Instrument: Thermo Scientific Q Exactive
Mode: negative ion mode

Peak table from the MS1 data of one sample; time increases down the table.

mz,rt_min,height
316.921,2.20,5.0e4
530.279,2.21,2.1e5
174.992,2.21,1.7e5
162.960,2.21,1.4e5
172.040,2.22,3.1e5
90.971,2.22,1.1e5
132.982,2.22,9.4e4
183.984,2.22,9.2e4
228.932,2.22,6.2e4
204.970,2.23,1.4e5
188.939,2.24,8.8e4
186.958,2.24,7.8e4
114.936,2.24,5.1e4
144.975,2.24,4.8e4
140.035,2.25,1.3e5
184.025,2.25,1.2e5
142.996,2.25,9.6e4
145.971,2.25,9.1e4
181.009,2.26,2.7e5
178.051,2.26,2.2e5
252.930,2.26,1.3e5
249.956,2.26,8.3e4
149.945,2.27,5.4e4
147.946,2.28,1.1e5
105.955,2.29,5.5e4
118.994,2.31,1.4e5
231.943,2.31,1.0e5
106.025,2.31,6.2e4
172.958,2.31,5.3e4
172.098,2.32,1.1e5
283.028,2.32,7.7e4
273.917,2.32,5.0e4
462.286,2.32,4.6e4
123.989,2.33,4.4e5
270.942,2.33,4.8e4
231.062,2.35,2.1e5
147.963,2.35,4.8e4
158.082,2.36,1.4e5
190.036,2.36,1.3e5
464.301,2.36,1.3e5
122.061,2.36,1.2e5
146.908,2.36,8.8e4
155.874,2.36,6.5e4
86.025,2.37,1.1e5
140.963,2.37,1.1e5
186.041,2.37,6.8e4
85.004,2.37,6.0e4
318.094,2.37,5.7e4
118.993,2.38,1.7e5
225.911,2.38,6.4e4
180.926,2.38,5.9e4
70.994,2.38,4.9e4
214.880,2.39,7.1e4
183.037,2.39,5.6e4
156.965,2.39,4.6e4
119.077,2.41,1.6e5
141.071,2.41,1.0e5
204.924,2.41,7.1e4
198.892,2.41,5.8e4
146.028,2.42,3.7e5
118.994,2.42,1.7e5
228.026,2.42,1.4e5
153.922,2.42,6.5e4
218.877,2.42,4.6e4
187.861,2.43,4.1e5
147.066,2.43,3.5e5
189.858,2.43,2.7e5
216.880,2.43,2.1e5
266.089,2.43,1.1e5
255.822,2.43,9.6e4
242.042,2.43,9.3e4
177.905,2.43,9.0e4
159.879,2.43,7.8e4
141.868,2.43,7.2e4
171.831,2.43,7.0e4
179.903,2.43,6.5e4
161.876,2.43,5.3e4
214.884,2.43,4.7e4
212.887,2.43,4.6e4
125.900,2.44,3.2e5
131.035,2.44,3.0e5
225.926,2.44,1.2e5
127.897,2.44,1.1e5
218.875,2.44,6.1e4
136.862,2.44,5.1e4
268.801,2.44,4.8e4
125.899,2.45,2.3e5
115.004,2.45,2.3e5
136.863,2.45,2.2e5
135.045,2.45,1.3e5
250.048,2.45,1.2e5
196.811,2.45,1.0e5
128.901,2.45,7.8e4
177.845,2.45,6.9e4
179.842,2.45,5.1e4
282.984,2.45,5.0e4
99.009,2.46,4.0e5
169.833,2.46,2.9e5
72.017,2.46,1.5e5
141.070,2.46,9.3e4
156.018,2.46,8.0e4
206.974,2.46,6.8e4
183.041,2.46,6.2e4
154.881,2.46,4.9e4
168.914,2.46,4.8e4
167.837,2.47,3.9e5
193.815,2.47,3.3e5
174.839,2.47,2.2e5
213.052,2.47,2.1e5
171.889,2.47,1.3e5
150.887,2.47,1.2e5
171.832,2.47,1.2e5
152.884,2.47,1.2e5
193.854,2.47,9.0e4
252.045,2.47,6.5e4
198.907,2.47,6.3e4
130.992,2.47,5.7e4
173.829,2.47,5.4e4
189.861,2.48,4.1e5
121.944,2.48,3.0e5
132.900,2.48,2.5e5
191.859,2.48,2.2e5
210.946,2.48,2.1e5
172.842,2.48,2.0e5
223.029,2.48,1.9e5
225.026,2.48,1.9e5
137.892,2.48,1.7e5
158.847,2.48,1.6e5
129.019,2.48,1.5e5
112.988,2.48,1.4e5
197.043,2.48,1.2e5
154.869,2.48,9.5e4
191.857,2.48,9.3e4
157.863,2.48,8.7e4
176.836,2.48,7.6e4
213.951,2.48,7.3e4
166.833,2.48,7.3e4
211.036,2.48,6.9e4
156.866,2.48,5.8e4
145.014,2.48,5.7e4
145.865,2.48,5.6e4
107.036,2.48,5.5e4
99.962,2.48,5.0e4
186.925,2.49,3.6e5
173.004,2.49,2.0e5
124.984,2.49,1.9e5
111.009,2.49,1.6e5
130.996,2.49,1.3e5
124.988,2.49,1.0e5
157.976,2.49,8.6e4
175.001,2.49,8.5e4
170.024,2.49,8.3e4
173.886,2.49,7.9e4
143.868,2.49,7.3e4
138.056,2.50,1.8e5
97.965,2.50,1.2e5
191.020,2.50,6.0e4
210.842,2.50,5.8e4
183.927,2.50,5.3e4
164.838,2.51,4.3e5
146.867,2.51,2.2e5
144.870,2.51,2.2e5
128.999,2.51,1.9e5
96.922,2.51,1.8e5
163.840,2.51,1.5e5
216.981,2.51,1.3e5
303.063,2.51,1.1e5
330.919,2.51,9.3e4
276.978,2.51,9.2e4
291.075,2.51,9.0e4
194.906,2.51,6.5e4
406.040,2.51,5.5e4
166.836,2.52,4.3e5
168.832,2.52,2.3e5
96.960,2.52,8.5e4
278.153,2.52,5.8e4
159.905,2.53,4.0e5
166.018,2.53,1.5e5
317.162,2.53,1.1e5
135.045,2.53,1.0e5
257.819,2.53,7.4e4
254.939,2.53,4.5e4
165.837,2.54,1.6e5
303.146,2.54,7.1e4
220.971,2.54,6.7e4
252.941,2.55,1.2e5
303.083,2.55,1.2e5
174.964,2.55,1.1e5
210.931,2.55,9.1e4
528.263,2.55,4.7e4
208.934,2.56,2.1e5
132.946,2.56,6.7e4
151.061,2.57,2.4e5
119.076,2.57,1.6e5
96.988,2.73,1.2e5
178.949,2.75,7.1e4
156.043,2.76,1.1e5
785.002,2.81,6.4e4
597.495,2.81,4.9e4
595.497,2.81,4.5e4
96.988,2.82,1.4e5
70.926,2.83,6.7e4
72.923,2.83,5.2e4
102.020,2.84,1.0e5
837.339,2.85,5.9e4
840.002,2.85,5.1e4
332.478,2.86,1.5e5
488.492,2.86,1.2e5
178.950,2.86,1.1e5
428.320,2.86,8.9e4
97.965,2.86,5.2e4
307.974,2.86,5.1e4
130.949,2.86,4.6e4
382.486,2.87,1.5e5
499.656,2.87,1.2e5
694.001,2.87,5.8e4
333.477,2.87,5.7e4
196.973,2.87,5.0e4
359.979,2.87,4.9e4
128.952,2.87,4.9e4
596.496,2.87,4.8e4
250.976,2.88,4.6e5
299.986,2.88,3.7e5
127.944,2.88,2.7e5
110.917,2.88,1.9e5
466.983,2.88,1.6e5
381.488,2.88,1.4e5
838.005,2.88,8.9e4
176.952,2.88,8.3e4
496.993,2.88,6.7e4
438.485,2.88,6.6e4
500.988,2.88,6.3e4
693.336,2.88,6.0e4
125.001,2.88,6.0e4
426.323,2.88,5.9e4
783.005,2.88,5.3e4
380.489,2.88,5.2e4
439.483,2.88,4.8e4
692.669,2.88,4.6e4
246.982,2.89,4.5e5
460.993,2.89,3.8e5
331.480,2.89,3.8e5
327.486,2.89,3.4e5
91.967,2.89,3.3e5
409.986,2.89,3.2e5
357.982,2.89,2.8e5
305.977,2.89,2.4e5
407.989,2.89,2.4e5
358.980,2.89,2.3e5
353.988,2.89,2.0e5
498.991,2.89,2.0e5
461.991,2.89,1.9e5
252.973,2.89,1.8e5
146.967,2.89,1.8e5
515.992,2.89,1.7e5
489.491,2.89,1.6e5
436.488,2.89,1.5e5
490.490,2.89,1.5e5
498.325,2.89,1.5e5
384.483,2.89,1.3e5
491.488,2.89,1.3e5
500.322,2.89,1.2e5
497.659,2.89,1.2e5
437.486,2.89,1.2e5
352.989,2.89,1.1e5
435.489,2.89,1.1e5
408.988,2.89,1.1e5
695.333,2.89,9.9e4
458.995,2.89,9.2e4
427.654,2.89,9.2e4
513.995,2.89,9.1e4
694.668,2.89,8.3e4
302.981,2.89,7.9e4
385.482,2.89,7.4e4
434.491,2.89,7.2e4
487.494,2.89,7.0e4
519.986,2.89,6.4e4
276.479,2.89,6.2e4
543.493,2.89,6.1e4
459.994,2.89,6.0e4
838.671,2.89,6.0e4
445.987,2.89,5.9e4
405.992,2.89,5.6e4
658.666,2.89,5.5e4
516.658,2.89,5.4e4
444.656,2.89,5.4e4
445.322,2.89,5.3e4
275.481,2.89,5.2e4
468.980,2.89,5.2e4
446.653,2.89,5.1e4
110.986,2.89,4.8e4
274.483,2.89,4.8e4
836.674,2.89,4.7e4
425.656,2.89,4.6e4
329.981,2.89,4.5e4
94.991,2.90,4.1e5
96.988,2.90,1.9e5
383.485,2.90,1.7e5
426.988,2.90,6.9e4
836.008,2.90,6.7e4
695.999,2.90,6.3e4
180.947,2.90,5.4e4
326.487,2.91,8.0e4
164.012,2.91,5.0e4
428.985,2.91,4.7e4
105.019,2.94,1.9e5
102.020,2.97,1.4e5
158.082,2.98,1.4e5
144.030,2.98,1.2e5
88.004,2.99,3.4e5
112.999,3.00,1.5e5
144.067,3.00,1.2e5
176.981,3.00,7.0e4
165.020,3.01,8.0e4
118.970,3.02,1.7e5
192.958,3.02,1.2e5
217.111,3.02,4.7e4
130.889,3.03,4.3e5
128.892,3.03,3.9e5
159.905,3.03,2.0e5
303.146,3.03,1.0e5
132.946,3.03,9.6e4
312.908,3.03,7.9e4
167.989,3.03,7.3e4
186.924,3.03,6.0e4
140.963,3.03,4.6e4
208.934,3.04,3.1e5
210.931,3.04,1.5e5
119.077,3.04,1.2e5
197.958,3.04,8.1e4
129.039,3.04,7.6e4
97.004,3.04,7.3e4
194.046,3.04,4.8e4
193.013,3.05,3.4e5
168.832,3.05,2.8e5
126.905,3.05,2.4e5
114.031,3.05,1.6e5
166.016,3.05,1.0e5
195.010,3.05,9.4e4
254.938,3.05,7.6e4
209.989,3.05,6.9e4
152.002,3.05,5.5e4
166.836,3.06,4.1e5
198.954,3.06,3.4e5
231.992,3.06,2.9e5
174.964,3.06,2.7e5
189.034,3.06,2.7e5
252.941,3.06,2.1e5
278.153,3.06,1.3e5
235.072,3.06,7.6e4
155.046,3.06,7.1e4
173.968,3.06,6.1e4
251.945,3.06,6.0e4
150.056,3.06,5.8e4
191.857,3.06,5.0e4
170.829,3.06,4.7e4
168.066,3.07,2.6e5
319.140,3.07,2.6e5
173.009,3.07,2.4e5
302.066,3.07,1.5e5
220.971,3.07,1.1e5
261.055,3.07,1.1e5
191.859,3.07,1.1e5
176.961,3.07,9.2e4
355.116,3.07,8.2e4
243.062,3.07,7.3e4
148.864,3.07,7.3e4
275.981,3.07,6.3e4
225.010,3.07,6.1e4
293.941,3.07,5.3e4
304.063,3.07,5.1e4
112.004,3.07,4.9e4
307.112,3.07,4.8e4
222.968,3.07,4.7e4
193.854,3.07,4.6e4
163.840,3.08,3.0e5
166.051,3.08,7.8e4
291.945,3.08,7.8e4
178.018,3.08,4.8e4
165.837,3.09,3.0e5
128.999,3.09,3.0e5
130.996,3.09,2.3e5
278.975,3.09,9.3e4
96.960,3.09,8.8e4
257.819,3.09,7.9e4
144.002,3.09,7.6e4
255.822,3.09,7.4e4
222.991,3.09,5.6e4
201.983,3.09,5.4e4
266.804,3.09,4.9e4
190.037,3.10,3.7e5
137.024,3.10,3.5e5
189.861,3.10,1.8e5
150.887,3.10,1.5e5
210.842,3.10,7.8e4
161.842,3.10,7.7e4
329.922,3.10,5.1e4
258.921,3.10,5.0e4
257.994,3.10,4.9e4
279.960,3.10,4.7e4
